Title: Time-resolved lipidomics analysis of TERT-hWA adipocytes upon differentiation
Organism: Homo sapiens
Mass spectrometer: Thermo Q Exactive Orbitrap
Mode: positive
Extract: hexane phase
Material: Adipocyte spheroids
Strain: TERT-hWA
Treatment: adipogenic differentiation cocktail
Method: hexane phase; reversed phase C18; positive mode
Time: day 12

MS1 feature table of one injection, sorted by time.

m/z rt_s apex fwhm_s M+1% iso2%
324.2166 1196 3.2e5 35 - -
556.8601 1196 3.0e5 40 - -
702.8646 1196 1.9e5 46 - -
891.7400 1196 1.9e5 19 60 -
410.8562 1196 1.7e5 35 - -
447.9037 1196 1.6e5 40 - -
342.8686 1196 1.5e5 32 - -
429.2401 1196 1.2e5 21 - -
412.8532 1196 1.2e5 29 - -
569.4328 1196 1.2e5 16 - -
480.8409 1196 1.1e5 24 - -
255.0585 1196 1.0e5 24 - -
971.7459 1196 9.8e4 11 - -
344.8656 1196 9.7e4 27 - -
682.8075 1196 9.7e4 37 - -
750.7939 1196 9.6e4 29 - -
372.0659 1196 9.1e4 27 - -
322.1860 1196 8.0e4 48 - -
771.6500 1196 7.8e4 19 - -
317.1147 1196 7.8e4 19 - -
315.1778 1196 7.6e4 29 - -
286.9071 1196 7.2e4 24 - -
813.6382 1196 7.2e4 11 - -
406.2798 1196 6.5e4 24 - -
274.8811 1196 6.4e4 11 - -
414.1829 1196 6.3e4 27 - -
261.1102 1196 5.6e4 35 - -
488.8725 1199 3.8e5 37 - -
829.6678 1199 3.5e5 13 56 -
284.9099 1199 2.3e5 37 32 -
299.1100 1199 2.0e5 40 - -
422.8818 1199 2.0e5 37 - -
379.9163 1199 1.8e5 37 - -
358.2009 1199 1.8e5 37 - -
464.3733 1199 1.7e5 43 - -
770.8497 1199 1.2e5 37 - -
490.8692 1199 1.2e5 43 - -
437.8752 1199 1.2e5 27 - -
614.8186 1199 1.2e5 32 - -
546.8308 1199 1.2e5 27 - -
351.2428 1199 1.1e5 54 - -
315.2531 1199 9.2e4 344 - -
380.2794 1199 8.4e4 37 - -
374.0629 1199 8.2e4 27 - -
257.1359 1199 8.1e4 45 - -
658.5094 1199 8.0e4 45 - -
298.3467 1199 7.9e4 48 - -
340.9287 1199 7.3e4 35 - -
352.2478 1199 7.2e4 21 - -
378.9001 1199 7.2e4 24 - -
264.9281 1199 7.0e4 27 - -
450.3576 1199 5.3e4 32 - -
945.7314 1202 3.9e5 16 58 -
912.8013 1202 3.0e5 45 68 -
954.8431 1202 1.2e5 27 - -
1128.7989 1202 9.6e4 11 - -
433.3314 1202 8.5e4 40 - -
616.8147 1202 8.0e4 21 - -
338.2687 1202 7.8e4 27 - -
256.8503 1202 6.6e4 29 - -
560.4226 1204 1.0e5 40 - -
443.3341 1204 7.7e4 19 - -
252.9969 1204 7.1e4 51 - -
332.3310 1204 5.8e4 24 - -
1015.7130 1207 2.1e5 13 77 -
875.6739 1207 2.0e5 13 - -
1083.7014 1207 1.7e5 11 - -
978.8305 1207 1.5e5 11 - -
964.7209 1207 1.4e5 11 - -
857.7606 1207 1.4e5 11 - -
976.8293 1207 9.4e4 19 - -
700.2549 1207 9.4e4 37 - -
399.3082 1207 8.1e4 32 - -
991.8758 1207 7.9e4 11 - -
272.2581 1207 5.8e4 16 - -
603.5343 1210 2.8e5 19 - -
937.6997 1210 2.5e5 13 - -
875.9027 1210 2.0e5 11 - -
915.8171 1210 1.3e5 19 - -
328.3575 1210 1.3e5 1314 - -
322.2219 1210 5.9e4 19 - -
270.2790 1212 1.0e5 54 - -
291.2531 1215 1.9e5 980 - -
584.4739 1215 1.6e5 859 - -
284.2665 1215 1.0e5 53 - -
271.1524 1215 7.8e4 27 - -
281.1736 1215 6.9e4 56 - -
356.3888 1215 6.1e4 27 - -
979.6680 1218 2.1e5 24 59 -
849.5213 1218 1.8e5 11 - -
1047.6567 1218 1.7e5 19 - -
853.8098 1218 1.1e5 11 - -
320.3156 1218 5.9e4 27 - -
938.7044 1220 3.7e5 24 54 -
863.3747 1220 2.0e5 16 - -
834.5351 1220 2.0e5 19 - -
847.9714 1220 1.8e5 13 - -
1125.6724 1220 1.7e5 24 - -
835.5137 1220 1.4e5 11 - -
864.3955 1220 1.3e5 13 - -
